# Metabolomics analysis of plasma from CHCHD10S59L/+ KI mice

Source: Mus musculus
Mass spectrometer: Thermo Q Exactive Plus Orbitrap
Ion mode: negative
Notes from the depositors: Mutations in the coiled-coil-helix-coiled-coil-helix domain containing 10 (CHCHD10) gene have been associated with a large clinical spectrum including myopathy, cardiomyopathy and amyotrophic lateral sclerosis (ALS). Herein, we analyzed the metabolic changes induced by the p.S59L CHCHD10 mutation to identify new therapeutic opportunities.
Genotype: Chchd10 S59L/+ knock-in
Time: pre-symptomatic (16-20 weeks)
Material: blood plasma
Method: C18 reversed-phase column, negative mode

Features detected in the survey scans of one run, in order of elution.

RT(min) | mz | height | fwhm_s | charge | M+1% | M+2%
0.90 | 317.009 | 3.7e5 | 1 | - | - | -
0.90 | 152.883 | 3.4e5 | 2 | - | - | -
0.90 | 221.863 | 3.4e5 | 3 | - | - | -
0.90 | 256.895 | 3.0e5 | 2 | - | - | -
0.90 | 166.860 | 2.8e5 | 1 | - | - | -
0.90 | 288.817 | 2.6e5 | 1 | - | - | -
0.90 | 219.867 | 2.5e5 | 3 | - | - | -
0.90 | 244.835 | 2.5e5 | 1 | - | - | -
0.90 | 138.914 | 2.5e5 | 1 | - | - | -
0.90 | 193.013 | 2.2e5 | 2 | - | - | -
0.90 | 185.022 | 2.0e5 | 3 | - | - | -
0.90 | 438.011 | 1.9e5 | 1 | - | - | -
0.90 | 225.828 | 1.7e5 | 2 | - | - | -
0.90 | 292.073 | 4.0e5 | 2 | - | - | -
0.90 | 188.865 | 4.0e5 | 2 | - | - | -
0.90 | 349.995 | 3.5e5 | 1 | - | - | -
0.90 | 168.857 | 2.5e5 | 2 | - | - | -
0.90 | 205.962 | 1.9e5 | 1 | - | - | -
0.91 | 112.895 | 4.5e5 | 5 | - | - | -
0.91 | 255.060 | 4.0e5 | 4 | - | - | -
0.92 | 256.060 | 4.9e5 | 3 | - | - | -
0.92 | 258.983 | 3.8e5 | 2 | - | - | -
0.92 | 166.834 | 3.6e5 | 2 | - | - | -
0.92 | 191.056 | 3.4e5 | 2 | - | - | -
0.92 | 260.980 | 4.0e5 | 2 | - | - | -
0.93 | 321.966 | 9.2e5 | 4 | - | - | -
0.93 | 423.034 | 4.7e5 | 1 | - | - | -
0.93 | 421.036 | 4.6e5 | 1 | - | - | -
0.93 | 435.045 | 2.8e5 | 3 | - | - | -
0.93 | 213.017 | 2.6e5 | 6 | - | - | -
0.93 | 171.042 | 1.7e5 | 2 | - | - | -
0.93 | 285.990 | 4.8e5 | 4 | - | - | -
0.93 | 385.137 | 2.2e5 | 3 | - | - | -
0.93 | 290.998 | 2.0e5 | 1 | - | - | -
0.94 | 171.077 | 7.6e5 | 2 | - | - | -
0.94 | 453.125 | 7.2e5 | 1 | - | - | -
0.94 | 216.064 | 6.1e5 | 2 | - | - | -
0.94 | 557.184 | 5.7e5 | 1 | - | - | -
0.94 | 357.009 | 5.0e5 | 1 | - | - | -
0.94 | 310.982 | 5.0e5 | 2 | - | - | -
0.94 | 273.026 | 4.9e5 | 2 | - | - | -
0.94 | 431.142 | 4.4e5 | 1 | - | - | -
0.94 | 469.099 | 3.9e5 | 1 | - | - | -
0.94 | 341.929 | 3.8e5 | 2 | - | - | -
0.94 | 289.000 | 3.7e5 | 2 | - | - | -
0.94 | 247.094 | 3.0e5 | 1 | - | - | -
0.94 | 240.099 | 2.7e5 | 2 | - | - | -
0.94 | 197.056 | 2.4e5 | 2 | - | - | -
0.94 | 297.005 | 2.0e5 | 2 | - | - | -
0.94 | 439.086 | 1.2e6 | 2 | - | - | -
0.94 | 351.000 | 1.1e6 | 1 | - | - | -
0.94 | 375.909 | 5.9e5 | 2 | - | - | -
0.94 | 295.007 | 5.3e5 | 2 | - | - | -
0.94 | 377.906 | 5.0e5 | 2 | - | - | -
0.94 | 339.933 | 4.8e5 | 2 | - | - | -
0.94 | 372.983 | 4.6e5 | 1 | - | - | -
0.94 | 323.964 | 3.7e5 | 4 | - | - | -
0.94 | 433.004 | 3.6e5 | 1 | - | - | -
0.94 | 319.812 | 3.2e5 | 2 | - | - | -
0.94 | 321.809 | 2.5e5 | 1 | - | - | -
0.94 | 451.019 | 2.0e5 | 2 | - | - | -
0.94 | 448.978 | 1.7e5 | 2 | - | - | -
0.95 | 302.993 | 8.0e5 | 1 | - | - | -
0.95 | 196.894 | 6.2e5 | 1 | - | - | -
0.95 | 232.902 | 5.5e5 | 1 | - | - | -
0.95 | 99.924 | 5.2e5 | 3 | - | - | -
0.95 | 122.975 | 2.6e5 | 2 | - | - | -
0.95 | 181.842 | 2.2e5 | 2 | - | - | -
0.95 | 118.898 | 2.2e5 | 4 | - | - | -
0.95 | 229.012 | 3.3e5 | 5 | - | - | -
0.95 | 444.677 | 1.8e5 | 3 | - | - | -
0.96 | 156.865 | 2.6e5 | 4 | - | - | -
0.97 | 240.761 | 1.7e5 | 7 | - | - | -
0.97 | 176.836 | 9.9e5 | 7 | - | - | -
0.97 | 197.022 | 9.2e5 | 10 | - | - | -
0.97 | 102.018 | 5.5e5 | 6 | - | - | -
0.97 | 175.839 | 3.4e5 | 7 | - | - | -
0.97 | 163.839 | 2.8e5 | 7 | - | - | -
0.97 | 210.808 | 2.8e5 | 6 | - | - | -
0.97 | 170.847 | 2.1e5 | 5 | - | - | -
0.97 | 173.842 | 4.2e5 | 7 | - | - | -
0.97 | 80.973 | 2.8e5 | 7 | - | - | -
0.97 | 145.050 | 1.8e5 | 3 | - | - | -
0.98 | 146.866 | 2.1e5 | 11 | - | - | -
0.98 | 154.868 | 5.4e5 | 9 | - | - | -
0.99 | 211.805 | 8.5e5 | 6 | - | - | -
0.99 | 165.843 | 4.2e5 | 10 | - | - | -
0.99 | 203.844 | 3.8e5 | 11 | - | - | -
0.99 | 197.734 | 2.2e5 | 7 | - | - | -
0.99 | 167.836 | 1.7e5 | 2 | - | - | -
0.99 | 115.919 | 1.2e6 | 1 | - | - | -
0.99 | 283.710 | 6.6e5 | 5 | - | - | -
0.99 | 237.765 | 5.8e5 | 7 | - | - | -
0.99 | 289.703 | 5.6e5 | 4 | - | - | -
0.99 | 152.871 | 3.6e5 | 5 | - | - | -
0.99 | 251.787 | 3.1e5 | 10 | - | - | -
0.99 | 253.784 | 1.9e5 | 6 | - | - | -
1.00 | 138.889 | 7.3e5 | 9 | - | - | -
1.00 | 162.834 | 2.7e5 | 9 | - | - | -
1.00 | 169.833 | 2.1e5 | 8 | - | - | -
1.00 | 331.655 | 1.8e5 | 4 | - | - | -
1.00 | 213.802 | 2.9e5 | 4 | - | - | -
1.00 | 138.895 | 2.4e5 | 6 | - | - | -
1.01 | 247.750 | 2.9e5 | 6 | - | - | -
1.01 | 151.873 | 2.4e5 | 11 | - | - | -
1.01 | 99.924 | 4.9e5 | 1 | - | - | -
1.02 | 278.910 | 1.7e5 | 5 | - | - | -
1.03 | 156.895 | 3.0e5 | 13 | - | - | -
1.03 | 163.846 | 1.1e6 | 10 | - | - | -
1.03 | 206.788 | 2.2e5 | 6 | - | - | -
1.03 | 276.914 | 1.9e5 | 4 | - | - | -
1.04 | 134.017 | 1.8e5 | 3 | - | - | -
1.04 | 115.003 | 3.0e5 | 7 | - | - | -
1.04 | 204.791 | 1.7e5 | 7 | - | - | -
1.05 | 177.844 | 8.7e5 | 12 | - | - | -
1.05 | 99.924 | 5.0e5 | 2 | - | - | -
1.05 | 124.890 | 4.5e5 | 7 | - | - | -
1.05 | 134.878 | 3.8e5 | 2 | - | - | -
1.05 | 156.865 | 3.6e5 | 8 | - | - | -
1.05 | 211.830 | 3.0e5 | 8 | - | - | -
1.05 | 161.849 | 1.1e6 | 12 | - | - | -
1.05 | 146.081 | 3.5e5 | 4 | - | - | -
1.05 | 159.844 | 2.1e5 | 13 | - | - | -
1.05 | 249.789 | 1.9e5 | 10 | - | - | -
1.06 | 482.524 | 2.4e5 | 3 | - | - | -
1.06 | 161.856 | 2.1e5 | 3 | - | - | -
1.06 | 436.577 | 8.9e5 | 2 | - | - | -
1.06 | 478.530 | 6.0e5 | 2 | - | - | -
1.06 | 480.527 | 4.9e5 | 3 | - | - | -
1.06 | 476.533 | 4.2e5 | 3 | - | - | -
1.06 | 418.606 | 3.8e5 | 1 | - | - | -
1.06 | 416.609 | 3.5e5 | 2 | - | - | -
1.06 | 189.870 | 3.5e5 | 6 | - | - | -
1.06 | 420.680 | 2.8e5 | 3 | - | - | -
1.06 | 415.647 | 2.5e5 | 3 | - | - | -
1.06 | 304.707 | 2.3e5 | 4 | - | - | -
1.06 | 221.902 | 2.2e5 | 4 | - | - | -
1.06 | 414.612 | 1.8e5 | 2 | - | - | -
1.07 | 434.580 | 1.2e6 | 3 | - | - | -
1.07 | 432.583 | 9.0e5 | 3 | - | - | -
1.07 | 166.835 | 6.3e5 | 9 | - | - | -
1.07 | 430.586 | 4.6e5 | 2 | - | - | -
1.07 | 127.869 | 4.5e5 | 9 | - | - | -
1.07 | 438.574 | 3.7e5 | 2 | - | - | -
1.07 | 181.838 | 3.0e5 | 10 | - | - | -
1.07 | 161.841 | 2.7e5 | 13 | - | - | -
1.07 | 257.879 | 2.4e5 | 6 | - | - | -
1.07 | 420.603 | 2.4e5 | 1 | - | - | -
1.07 | 411.653 | 2.3e5 | 3 | - | - | -
1.07 | 141.867 | 2.1e5 | 4 | - | - | -
1.07 | 213.873 | 1.8e5 | 4 | - | - | -
1.07 | 179.841 | 9.2e5 | 9 | - | - | -
1.07 | 159.859 | 8.7e5 | 10 | - | - | -
1.07 | 187.873 | 4.8e5 | 4 | - | - | -
1.07 | 173.056 | 3.8e5 | 5 | - | - | -
1.07 | 219.862 | 3.0e5 | 4 | - | - | -
1.07 | 413.650 | 2.9e5 | 3 | - | - | -
1.07 | 303.921 | 2.8e5 | 5 | - | - | -
1.07 | 418.683 | 2.5e5 | 3 | - | - | -
1.07 | 144.869 | 2.1e5 | 9 | - | - | -
1.07 | 302.710 | 1.9e5 | 4 | - | - | -
1.07 | 306.704 | 1.9e5 | 3 | - | - | -
1.07 | 174.886 | 1.7e5 | 3 | - | - | -
1.07 | 316.733 | 1.7e5 | 3 | - | - | -
1.08 | 125.872 | 7.1e5 | 8 | - | - | -
1.08 | 152.995 | 6.8e5 | 5 | - | - | -
1.08 | 154.898 | 4.2e5 | 9 | - | - | -
1.08 | 225.897 | 3.7e5 | 5 | - | - | -
1.08 | 349.961 | 3.5e5 | 5 | - | - | -
1.08 | 243.790 | 2.2e5 | 4 | - | - | -
1.08 | 312.739 | 2.2e5 | 4 | - | - | -
1.08 | 259.876 | 2.0e5 | 5 | - | - | -
1.08 | 196.842 | 3.4e5 | 3 | - | - | -
1.08 | 314.736 | 2.7e5 | 3 | - | - | -
1.08 | 187.108 | 2.2e5 | 4 | - | - | -
1.09 | 217.083 | 3.9e5 | 6 | - | - | -
1.09 | 343.681 | 3.3e5 | 5 | - | - | -
1.09 | 168.831 | 3.1e5 | 9 | - | - | -
1.09 | 339.686 | 3.0e5 | 4 | - | - | -
1.09 | 316.708 | 1.9e5 | 9 | - | - | -
1.09 | 341.684 | 4.7e5 | 4 | - | - | -
1.09 | 301.728 | 3.7e5 | 3 | - | - | -
1.09 | 241.793 | 3.3e5 | 5 | - | - | -
1.09 | 506.833 | 3.0e5 | 2 | - | - | -
1.09 | 198.839 | 2.6e5 | 3 | - | - | -
1.09 | 88.039 | 2.5e5 | 2 | - | - | -
1.09 | 450.894 | 2.3e5 | 4 | - | - | -
1.09 | 488.868 | 2.1e5 | 2 | - | - | -
1.09 | 197.902 | 2.0e5 | 4 | - | - | -
1.10 | 504.837 | 3.0e5 | 3 | - | - | -
1.10 | 486.871 | 3.0e5 | 2 | - | - | -
1.10 | 437.931 | 2.9e5 | 2 | - | - | -
1.10 | 146.045 | 2.7e5 | 5 | - | - | -
1.10 | 283.055 | 2.6e5 | 6 | - | - | -
1.10 | 226.824 | 2.5e5 | 4 | - | - | -
1.10 | 288.998 | 2.4e5 | 4 | - | - | -
1.10 | 293.742 | 2.1e5 | 4 | - | - | -
1.10 | 439.928 | 2.1e5 | 2 | - | - | -
1.10 | 140.985 | 2.0e5 | 5 | - | - | -
1.10 | 224.827 | 5.3e5 | 5 | - | - | -
